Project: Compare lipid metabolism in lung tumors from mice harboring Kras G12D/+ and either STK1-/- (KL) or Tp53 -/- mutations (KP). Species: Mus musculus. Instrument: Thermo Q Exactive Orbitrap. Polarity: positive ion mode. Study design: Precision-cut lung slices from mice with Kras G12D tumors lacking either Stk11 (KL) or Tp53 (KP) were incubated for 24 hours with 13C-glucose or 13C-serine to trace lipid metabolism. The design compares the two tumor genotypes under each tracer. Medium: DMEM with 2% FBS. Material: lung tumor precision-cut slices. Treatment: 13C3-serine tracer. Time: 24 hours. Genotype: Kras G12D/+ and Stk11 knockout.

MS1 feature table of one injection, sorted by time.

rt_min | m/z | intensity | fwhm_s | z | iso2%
1.50 | 348.070 | 1.4e6 | 6 | 1 | 23
1.50 | 345.087 | 9.8e5 | 9 | 1 | -
1.52 | 262.981 | 6.4e5 | 7 | - | -
1.53 | 350.228 | 9.1e5 | 16 | 1 | -
1.60 | 314.779 | 2.6e6 | 12 | - | -
1.60 | 268.104 | 1.8e6 | 10 | 1 | -
1.60 | 338.050 | 1.6e6 | 30 | - | -
1.61 | 376.732 | 1.3e6 | 11 | - | -
1.61 | 436.687 | 7.9e5 | 9 | - | -
1.62 | 254.824 | 4.6e6 | 13 | - | -
1.62 | 372.737 | 4.1e6 | 11 | - | -
1.62 | 370.740 | 1.9e6 | 11 | - | -
1.62 | 494.646 | 9.0e5 | 11 | - | -
1.62 | 544.616 | 7.2e5 | 10 | - | -
1.63 | 256.821 | 6.5e6 | 14 | - | -
1.63 | 430.696 | 4.7e6 | 10 | - | -
1.63 | 432.693 | 4.5e6 | 10 | - | -
1.63 | 490.652 | 4.0e6 | 9 | - | -
1.63 | 488.655 | 3.2e6 | 10 | - | -
1.63 | 492.649 | 2.2e6 | 11 | - | -
1.63 | 608.566 | 1.8e6 | 9 | - | -
1.63 | 316.776 | 1.8e6 | 13 | - | -
1.63 | 486.658 | 1.2e6 | 10 | - | -
1.63 | 666.525 | 1.0e6 | 9 | - | -
1.64 | 258.817 | 3.5e6 | 12 | - | -
1.64 | 374.735 | 3.2e6 | 11 | - | -
1.64 | 434.690 | 2.4e6 | 10 | - | -
1.64 | 546.613 | 2.2e6 | 9 | - | -
1.64 | 550.607 | 2.1e6 | 9 | - | -
1.64 | 428.699 | 1.9e6 | 10 | - | -
1.64 | 312.782 | 1.7e6 | 13 | - | -
1.64 | 610.563 | 1.0e6 | 9 | - | -
1.64 | 664.527 | 1.0e6 | 10 | - | -
1.64 | 662.530 | 6.2e5 | 10 | - | -
1.64 | 548.610 | 2.9e6 | 10 | - | -
1.64 | 606.569 | 2.0e6 | 10 | - | -
1.64 | 668.521 | 6.5e5 | 10 | - | -
1.65 | 604.572 | 1.4e6 | 10 | - | -
1.65 | 512.699 | 1.0e6 | 15 | - | -
1.65 | 514.696 | 9.8e5 | 15 | - | -
1.65 | 552.604 | 8.6e5 | 11 | - | -
1.65 | 448.667 | 7.9e5 | 17 | - | -
1.65 | 260.814 | 7.8e5 | 13 | - | -
1.65 | 570.658 | 7.5e5 | 14 | - | -
1.66 | 280.151 | 1.3e6 | 8 | 1 | -
1.66 | 506.626 | 6.7e5 | 16 | - | -
1.66 | 271.964 | 6.6e5 | 26 | - | -
1.67 | 536.744 | 1.4e6 | 16 | - | -
1.67 | 336.826 | 9.2e5 | 18 | - | -
1.67 | 504.629 | 6.6e5 | 15 | - | -
1.68 | 396.782 | 2.2e6 | 18 | - | -
1.68 | 456.738 | 1.2e6 | 15 | - | -
1.68 | 572.655 | 8.3e5 | 12 | - | -
1.68 | 654.658 | 8.0e5 | 13 | - | -
1.69 | 420.826 | 3.8e6 | 19 | - | -
1.69 | 278.868 | 2.0e6 | 20 | - | -
1.69 | 398.779 | 1.4e6 | 18 | - | -
1.69 | 476.788 | 1.3e6 | 15 | - | -
1.69 | 394.785 | 1.3e6 | 17 | - | -
1.69 | 338.823 | 1.2e6 | 14 | - | -
1.69 | 676.705 | 1.1e6 | 13 | - | -
1.69 | 594.702 | 1.1e6 | 13 | - | -
1.69 | 652.661 | 7.4e5 | 12 | - | -
1.69 | 734.664 | 7.3e5 | 13 | - | -
1.70 | 418.829 | 2.7e6 | 18 | - | -
1.70 | 280.865 | 2.1e6 | 19 | - | -
1.70 | 362.868 | 1.8e6 | 21 | - | -
1.70 | 454.741 | 1.5e6 | 14 | - | -
1.70 | 480.782 | 1.3e6 | 15 | - | -
1.70 | 558.791 | 1.3e6 | 18 | - | -
1.70 | 620.743 | 1.2e6 | 15 | - | -
1.70 | 596.699 | 1.1e6 | 12 | - | -
1.70 | 678.702 | 1.0e6 | 13 | - | -
1.70 | 452.743 | 8.4e5 | 15 | - | -
1.70 | 616.750 | 8.3e5 | 15 | - | -
1.70 | 534.747 | 7.9e5 | 16 | - | -
1.70 | 446.670 | 7.3e5 | 21 | - | -
1.70 | 630.613 | 6.8e5 | 12 | - | -
1.70 | 712.616 | 6.2e5 | 10 | - | -
1.70 | 478.785 | 2.1e6 | 17 | - | -
1.70 | 422.823 | 1.7e6 | 18 | - | -
1.70 | 618.747 | 1.5e6 | 16 | - | -
1.70 | 702.747 | 1.1e6 | 15 | - | -
1.70 | 736.661 | 8.1e5 | 14 | - | -
1.70 | 282.862 | 6.4e5 | 18 | - | -
1.71 | 444.871 | 4.9e6 | 20 | - | -
1.71 | 560.788 | 2.2e6 | 18 | - | -
1.71 | 500.832 | 2.1e6 | 19 | - | -
1.71 | 538.741 | 1.2e6 | 15 | - | -
1.71 | 388.711 | 8.5e5 | 20 | - | -
1.72 | 502.829 | 2.6e6 | 19 | 1 | 53
1.72 | 642.791 | 2.0e6 | 16 | - | -
1.72 | 724.794 | 1.8e6 | 16 | - | -
1.72 | 304.909 | 1.4e6 | 19 | - | -
1.72 | 562.785 | 1.4e6 | 15 | - | -
1.73 | 442.874 | 5.2e6 | 20 | - | -
1.73 | 326.957 | 3.1e6 | 25 | 1 | 29
1.73 | 582.835 | 2.0e6 | 19 | - | -
1.73 | 664.838 | 1.7e6 | 17 | 1 | -
1.73 | 360.871 | 1.7e6 | 19 | - | -
1.73 | 746.841 | 1.5e6 | 16 | 1 | 103
1.73 | 726.791 | 1.1e6 | 16 | - | -
1.73 | 528.871 | 9.8e5 | 18 | - | -
1.73 | 272.794 | 7.8e5 | 24 | - | -
1.73 | 340.820 | 6.9e5 | 15 | - | -
1.74 | 468.915 | 5.2e6 | 21 | - | -
1.74 | 384.915 | 4.9e6 | 21 | - | -
1.74 | 608.877 | 2.8e6 | 19 | - | -
1.74 | 586.829 | 1.3e6 | 18 | - | -
1.74 | 644.788 | 1.2e6 | 17 | - | -
1.74 | 722.797 | 1.2e6 | 16 | - | -
1.74 | 640.794 | 1.1e6 | 17 | - | -
1.74 | 698.753 | 6.8e5 | 17 | - | -
1.75 | 526.874 | 3.3e6 | 19 | - | -
1.75 | 606.880 | 3.1e6 | 19 | - | -
1.75 | 584.833 | 2.8e6 | 19 | - | -
1.75 | 302.912 | 2.0e6 | 21 | - | -
1.75 | 668.832 | 1.2e6 | 17 | - | -
1.75 | 692.877 | 7.4e5 | 19 | - | -
1.76 | 688.883 | 2.2e6 | 18 | 1 | -
1.76 | 446.868 | 1.5e6 | 20 | - | -
1.76 | 700.750 | 1.4e6 | 16 | 1 | -
1.76 | 624.851 | 6.2e5 | 17 | - | -
1.77 | 548.921 | 5.3e6 | 22 | 1 | 63
1.77 | 524.877 | 3.3e6 | 20 | - | -
1.77 | 386.912 | 3.2e6 | 21 | - | -
1.77 | 666.835 | 2.5e6 | 17 | - | -
1.77 | 655.972 | 8.6e5 | 23 | - | -
1.77 | 470.912 | 7.9e5 | 23 | - | -
1.77 | 520.973 | 6.4e5 | 21 | - | -
1.77 | 630.924 | 3.9e6 | 22 | 1 | -
1.77 | 610.874 | 8.8e5 | 19 | - | -
1.77 | 476.947 | 6.6e5 | 24 | - | -
1.77 | 682.809 | 6.4e5 | 14 | - | -
1.77 | 394.944 | 6.2e5 | 19 | - | -
1.78 | 492.960 | 4.2e6 | 26 | - | -
1.78 | 712.927 | 3.1e6 | 20 | 1 | -
1.78 | 400.889 | 9.4e5 | 19 | - | -
1.78 | 436.800 | 8.7e5 | 20 | - | -
1.78 | 467.922 | 7.1e5 | 23 | - | -
1.78 | 402.886 | 6.3e5 | 20 | - | -
1.79 | 690.880 | 2.4e6 | 18 | - | -
1.79 | 261.131 | 9.5e5 | 25 | - | -
1.79 | 458.848 | 9.4e5 | 19 | - | -
1.80 | 632.921 | 2.5e6 | 21 | - | -
1.80 | 418.989 | 1.4e6 | 38 | - | -
1.80 | 274.964 | 1.3e6 | 21 | - | -
1.80 | 460.845 | 1.1e6 | 17 | - | -
1.80 | 276.902 | 6.2e5 | 20 | - | -
1.81 | 736.972 | 3.5e6 | 25 | 1 | 29
1.81 | 491.966 | 1.5e6 | 27 | - | -
1.81 | 564.895 | 9.7e5 | 17 | - | -
1.81 | 622.854 | 6.6e5 | 15 | - | -
1.82 | 260.928 | 6.9e6 | 22 | 1 | 35
1.82 | 410.957 | 4.1e6 | 25 | - | -
1.82 | 574.963 | 2.5e6 | 26 | 1 | -
1.83 | 299.009 | 5.6e6 | 27 | 1 | -
1.83 | 424.934 | 1.7e6 | 22 | - | -
1.83 | 545.018 | 1.0e6 | 27 | 1 | -
1.83 | 484.889 | 8.9e5 | 20 | - | -
1.83 | 600.806 | 6.9e5 | 18 | - | -
1.83 | 435.008 | 6.8e5 | 31 | - | -
1.84 | 714.924 | 1.7e6 | 22 | 1 | -
1.84 | 463.015 | 9.8e5 | 27 | - | -
1.84 | 426.931 | 7.9e5 | 22 | - | -
1.84 | 654.969 | 5.1e6 | 26 | - | -
1.84 | 656.965 | 1.6e6 | 26 | - | -
1.84 | 482.892 | 1.4e6 | 19 | - | -
1.84 | 566.892 | 6.7e5 | 19 | - | -
1.85 | 506.937 | 1.8e6 | 23 | - | -
1.85 | 500.992 | 1.4e6 | 34 | - | -
1.85 | 573.969 | 1.2e6 | 25 | - | -
1.85 | 540.851 | 6.9e5 | 19 | - | -
1.85 | 508.934 | 6.6e5 | 21 | - | -
1.86 | 302.074 | 3.6e6 | 18 | - | -
1.86 | 627.021 | 6.2e5 | 27 | - | -
1.87 | 270.001 | 6.3e6 | 37 | - | -
1.87 | 526.101 | 2.2e6 | 15 | 1 | -
1.87 | 444.098 | 2.2e6 | 17 | 1 | -
1.87 | 254.983 | 2.1e6 | 37 | - | -
1.87 | 333.992 | 8.2e5 | 23 | - | -
1.87 | 372.210 | 8.0e5 | 16 | - | -
1.87 | 670.943 | 7.8e5 | 18 | - | -
1.87 | 608.104 | 7.7e5 | 14 | - | -
1.87 | 646.898 | 7.2e5 | 18 | - | -
1.87 | 542.848 | 6.7e5 | 17 | - | -
1.88 | 537.195 | 2.7e6 | 19 | - | -
1.88 | 378.069 | 1.8e6 | 18 | - | -
1.88 | 588.940 | 1.1e6 | 21 | - | -
1.88 | 419.153 | 7.8e5 | 18 | - | -
1.88 | 427.088 | 6.4e5 | 15 | - | -
1.89 | 679.013 | 5.3e6 | 29 | - | -
1.89 | 392.105 | 2.0e6 | 18 | 1 | -
1.90 | 448.978 | 3.7e6 | 28 | - | -
1.90 | 340.072 | 1.5e6 | 25 | 1 | -
1.91 | 326.056 | 1.6e6 | 26 | - | -
1.91 | 448.143 | 7.0e5 | 17 | - | -
1.91 | 271.002 | 1.1e6 | 34 | - | -
1.91 | 282.096 | 8.0e5 | 20 | - | -
1.91 | 298.025 | 6.8e5 | 23 | - | -
1.92 | 384.077 | 1.1e6 | 18 | - | -
1.92 | 314.983 | 7.2e5 | 22 | - | -
1.93 | 433.168 | 6.2e5 | 19 | - | -
1.94 | 434.008 | 3.5e6 | 34 | - | -
1.94 | 612.984 | 1.2e6 | 26 | - | -
1.95 | 530.981 | 2.8e6 | 24 | - | -
1.95 | 366.975 | 2.3e6 | 31 | - | -
1.95 | 680.017 | 1.0e6 | 27 | - | -
1.95 | 311.089 | 9.9e5 | 29 | - | -
1.95 | 582.995 | 8.5e5 | 31 | - | -
1.95 | 286.970 | 7.4e5 | 29 | - | -
1.97 | 308.991 | 6.7e5 | 32 | - | -
1.98 | 352.004 | 1.2e6 | 36 | - | -
1.98 | 295.115 | 1.1e6 | 30 | - | -
1.98 | 283.115 | 7.9e5 | 31 | - | -
1.99 | 374.962 | 6.3e5 | 28 | - | -
2.00 | 538.969 | 8.9e5 | 26 | - | -
2.01 | 448.999 | 1.0e6 | 30 | - | -
2.02 | 531.002 | 1.7e6 | 28 | 1 | -
2.02 | 514.925 | 6.4e5 | 22 | - | -
2.03 | 284.993 | 1.4e6 | 30 | - | -
2.03 | 390.994 | 1.1e6 | 31 | - | -
2.04 | 456.966 | 8.7e5 | 28 | - | -
2.05 | 292.959 | 1.8e6 | 29 | 1 | -
2.05 | 613.005 | 1.1e6 | 28 | - | -
2.06 | 299.089 | 8.5e5 | 30 | - | -
2.07 | 472.997 | 6.3e5 | 27 | - | -
2.11 | 357.131 | 6.2e5 | 29 | - | -
2.12 | 267.120 | 7.2e5 | 38 | - | -
2.23 | 279.120 | 6.5e5 | 34 | - | -
2.56 | 252.157 | 4.2e6 | 31 | 1 | -
2.56 | 268.131 | 1.5e6 | 28 | 1 | 7
2.57 | 371.101 | 1.2e6 | 131 | - | -
2.59 | 274.139 | 1.2e6 | 30 | - | -
2.70 | 344.985 | 1.4e6 | 86 | 1 | -
2.95 | 262.982 | 8.4e5 | 120 | 1 | -
3.80 | 334.186 | 7.6e5 | 55 | - | -
3.85 | 264.158 | 7.7e5 | 35 | 1 | -
3.91 | 282.147 | 2.4e6 | 24 | - | -
3.92 | 288.155 | 4.8e6 | 21 | - | -
3.92 | 370.158 | 7.6e5 | 20 | - | -
3.95 | 289.158 | 6.5e5 | 20 | - | -
3.96 | 510.360 | 8.1e5 | 18 | 1 | -
3.99 | 509.356 | 2.9e6 | 18 | - | -
4.01 | 531.338 | 9.6e5 | 16 | 1 | -
4.02 | 267.175 | 6.3e6 | 22 | 1 | -
4.02 | 303.239 | 6.4e5 | 28 | - | -
4.03 | 268.226 | 6.3e5 | 20 | - | -
4.14 | 287.244 | 1.8e6 | 121 | - | -
4.29 | 336.202 | 8.8e5 | 17 | 1 | -
4.31 | 265.189 | 1.6e6 | 7 | 1 | -
4.32 | 299.162 | 8.7e5 | 7 | 1 | -
4.32 | 302.255 | 6.3e5 | 7 | 1 | -
4.36 | 375.214 | 2.2e6 | 7 | 1 | 2
4.36 | 317.211 | 1.5e6 | 7 | 1 | -
4.36 | 353.232 | 1.0e6 | 7 | 1 | -
4.36 | 299.201 | 7.1e5 | 7 | 1 | -
4.37 | 335.222 | 1.4e6 | 8 | 1 | -
4.39 | 318.191 | 9.1e5 | 13 | 1 | -
4.45 | 280.189 | 2.6e6 | 6 | 1 | -
4.51 | 411.322 | 1.1e6 | 7 | 1 | -
4.51 | 451.315 | 6.4e5 | 6 | 1 | -
4.55 | 268.188 | 6.0e6 | 8 | 1 | 1
4.56 | 471.343 | 6.6e5 | 6 | 1 | -
4.63 | 399.199 | 6.4e5 | 13 | - | -
4.64 | 425.337 | 4.3e6 | 5 | 1 | 3
4.64 | 465.330 | 2.1e6 | 6 | 1 | 3
4.67 | 485.359 | 1.1e6 | 6 | 1 | -
4.71 | 294.204 | 6.4e6 | 5 | 1 | 1
4.71 | 254.211 | 6.3e6 | 5 | 1 | 1
4.71 | 272.222 | 2.7e6 | 5 | 1 | -
4.75 | 378.212 | 2.4e6 | 6 | 1 | -
4.77 | 516.412 | 1.3e6 | 4 | 1 | -
4.78 | 479.345 | 5.2e6 | 5 | 1 | 4
4.80 | 362.217 | 1.8e6 | 13 | 1 | -
4.80 | 298.178 | 1.2e6 | 7 | - | -
4.80 | 319.270 | 6.4e5 | 8 | 1 | -
4.81 | 271.227 | 1.4e6 | 14 | 1 | -
4.88 | 452.249 | 1.1e6 | 12 | 1 | -
4.89 | 343.259 | 7.8e5 | 6 | 1 | -
4.92 | 530.428 | 2.3e6 | 5 | 1 | 4
4.93 | 250.178 | 2.9e6 | 7 | 1 | -
4.93 | 295.227 | 9.3e5 | 23 | 1 | -
4.96 | 343.188 | 4.5e6 | 6 | 1 | -
4.96 | 516.209 | 4.1e6 | 8 | 1 | 8
4.96 | 521.164 | 6.6e5 | 8 | 1 | -
4.96 | 365.170 | 6.5e5 | 5 | 1 | -
5.00 | 449.149 | 1.1e6 | 5 | 1 | -
5.00 | 466.175 | 7.7e5 | 5 | 1 | -
5.01 | 311.269 | 1.3e6 | 5 | 1 | -
5.05 | 455.348 | 1.3e6 | 8 | 1 | -
5.05 | 477.330 | 1.2e6 | 5 | 1 | 5
5.05 | 387.180 | 1.8e6 | 5 | 1 | -
5.06 | 467.384 | 9.1e5 | 5 | 1 | -
5.07 | 383.168 | 1.3e6 | 5 | 1 | -
5.14 | 310.235 | 1.9e6 | 6 | 1 | -
5.19 | 491.346 | 1.6e6 | 5 | 1 | -
5.20 | 325.285 | 7.5e6 | 5 | 1 | 2
5.20 | 469.364 | 1.8e6 | 5 | 1 | 4
5.20 | 481.400 | 1.4e6 | 5 | 1 | -
5.20 | 347.267 | 1.3e6 | 5 | 1 | -
5.20 | 303.193 | 1.1e6 | 6 | 1 | -
5.20 | 384.333 | 1.1e6 | 5 | 1 | -
5.20 | 382.295 | 9.7e5 | 15 | 1 | -
5.20 | 521.393 | 6.2e5 | 5 | 1 | -
5.21 | 263.201 | 2.3e6 | 6 | 1 | -
5.21 | 329.005 | 1.8e6 | 20 | 1 | 34
5.21 | 327.008 | 1.8e6 | 20 | - | -
5.21 | 423.358 | 6.3e5 | 13 | 1 | -
5.22 | 313.237 | 1.3e6 | 6 | 1 | -
5.24 | 674.505 | 6.1e5 | 10 | - | -
5.26 | 400.306 | 2.0e6 | 7 | 1 | 3
5.26 | 258.206 | 1.7e6 | 5 | 1 | -
5.26 | 280.188 | 1.2e6 | 5 | 1 | -
5.26 | 422.288 | 1.1e6 | 8 | 1 | -
5.26 | 425.374 | 1.0e6 | 5 | 1 | -
5.28 | 256.227 | 1.1e6 | 10 | 1 | -
5.29 | 644.458 | 7.2e5 | 10 | 1 | -
5.37 | 437.374 | 1.2e6 | 14 | 1 | -
5.38 | 337.105 | 9.0e5 | 6 | 1 | -
5.39 | 732.547 | 6.2e5 | 7 | 1 | 10
5.40 | 271.227 | 9.0e5 | 22 | - | -
5.40 | 285.242 | 8.7e5 | 20 | - | -
5.42 | 439.353 | 8.6e5 | 6 | 1 | -
5.46 | 433.331 | 2.4e6 | 5 | 1 | 3
5.48 | 702.500 | 8.9e5 | 8 | 1 | 6
5.53 | 431.316 | 1.6e6 | 5 | 1 | 4
5.55 | 453.369 | 1.3e6 | 6 | 1 | 4
5.58 | 344.280 | 1.6e6 | 4 | 1 | -
5.59 | 319.224 | 3.1e6 | 5 | 1 | -
5.59 | 734.526 | 9.5e5 | 6 | 1 | 9
5.59 | 413.337 | 9.2e5 | 5 | 1 | -
5.60 | 326.199 | 1.7e6 | 5 | 1 | 5
5.60 | 690.499 | 1.4e6 | 5 | 1 | -
5.60 | 331.155 | 9.8e5 | 5 | 1 | 7
5.60 | 446.241 | 8.6e5 | 4 | 1 | -
5.60 | 409.175 | 8.3e5 | 4 | 1 | -
5.61 | 387.193 | 6.7e6 | 5 | 1 | 2
5.61 | 381.251 | 1.1e6 | 3 | 1 | -
5.62 | 402.343 | 1.2e6 | 3 | 1 | -
5.64 | 646.473 | 1.7e6 | 6 | 1 | 7
5.65 | 685.583 | 1.6e6 | 4 | 1 | 8
5.65 | 357.311 | 6.6e5 | 8 | 1 | -
5.66 | 376.305 | 1.3e6 | 7 | 1 | -
5.67 | 332.279 | 4.1e6 | 8 | 1 | -
5.67 | 297.242 | 3.0e6 | 8 | 1 | -
5.67 | 311.126 | 2.3e6 | 6 | 1 | 6
5.67 | 602.447 | 1.8e6 | 5 | 1 | 9
5.67 | 599.263 | 7.4e5 | 5 | 1 | 9
5.67 | 270.315 | 3.0e6 | 8 | 1 | -
5.67 | 337.235 | 1.9e6 | 9 | 1 | -
5.67 | 289.180 | 9.6e5 | 11 | 1 | -
5.68 | 594.160 | 1.9e6 | 5 | 1 | 5
5.69 | 271.274 | 2.3e6 | 9 | 1 | -
5.71 | 558.421 | 1.9e6 | 6 | 1 | 5
5.73 | 253.216 | 5.3e6 | 8 | 1 | 2
5.73 | 371.326 | 7.1e5 | 8 | 1 | -
5.73 | 309.182 | 6.5e5 | 7 | 1 | -
5.74 | 293.209 | 6.9e6 | 6 | 1 | 2
5.74 | 288.253 | 2.8e6 | 8 | 1 | -
5.74 | 321.149 | 8.5e5 | 6 | 1 | -
5.74 | 294.206 | 6.4e5 | 5 | 1 | -
5.74 | 474.306 | 6.3e5 | 5 | 1 | -
5.74 | 514.395 | 2.1e6 | 6 | 1 | 4
5.74 | 327.232 | 9.9e5 | 6 | 1 | -
5.74 | 388.305 | 8.0e5 | 6 | 1 | -
5.76 | 343.133 | 7.6e5 | 5 | 1 | -
5.79 | 303.232 | 5.3e6 | 6 | 1 | 2
5.79 | 343.225 | 1.9e6 | 4 | 1 | -
5.79 | 616.463 | 6.3e5 | 7 | 1 | -
5.80 | 470.369 | 2.0e6 | 6 | 1 | -
5.81 | 327.078 | 1.8e6 | 5 | 1 | -
5.81 | 427.353 | 1.9e6 | 5 | 1 | 4
5.83 | 434.311 | 9.0e5 | 5 | 1 | -
5.84 | 426.342 | 1.8e6 | 6 | 1 | 6
5.84 | 279.195 | 1.0e6 | 9 | 1 | -
5.85 | 355.152 | 2.3e6 | 5 | 1 | -
5.85 | 328.215 | 1.6e6 | 5 | 1 | 7
5.87 | 323.267 | 1.9e6 | 6 | 1 | -
5.87 | 350.305 | 1.6e6 | 12 | - | -
5.88 | 352.321 | 1.4e6 | 10 | 1 | -
5.88 | 528.410 | 8.5e5 | 8 | 1 | -
5.88 | 256.144 | 1.5e6 | 4 | 1 | 38
5.88 | 748.541 | 9.9e5 | 5 | 1 | -
5.88 | 370.295 | 7.4e5 | 10 | 1 | -
5.89 | 291.195 | 3.2e6 | 5 | 1 | -
5.89 | 644.494 | 1.3e6 | 5 | 1 | 7
5.89 | 382.316 | 1.2e6 | 6 | 1 | -
5.89 | 331.188 | 7.7e5 | 5 | 1 | -
5.89 | 430.888 | 7.2e5 | 6 | 1 | 81
5.90 | 305.247 | 7.6e5 | 7 | 1 | -
5.90 | 724.451 | 7.5e5 | 5 | 1 | -
5.91 | 304.300 | 6.6e6 | 9 | 1 | -
5.91 | 616.176 | 3.7e6 | 12 | 1 | 8
5.91 | 600.468 | 2.2e6 | 5 | 1 | 6
5.91 | 355.284 | 1.2e6 | 8 | 1 | -
5.91 | 321.240 | 9.7e5 | 28 | 1 | -
5.91 | 484.384 | 9.0e5 | 9 | 1 | -
5.91 | 680.425 | 8.8e5 | 5 | 1 | -
5.92 | 297.240 | 2.3e6 | 5 | - | -
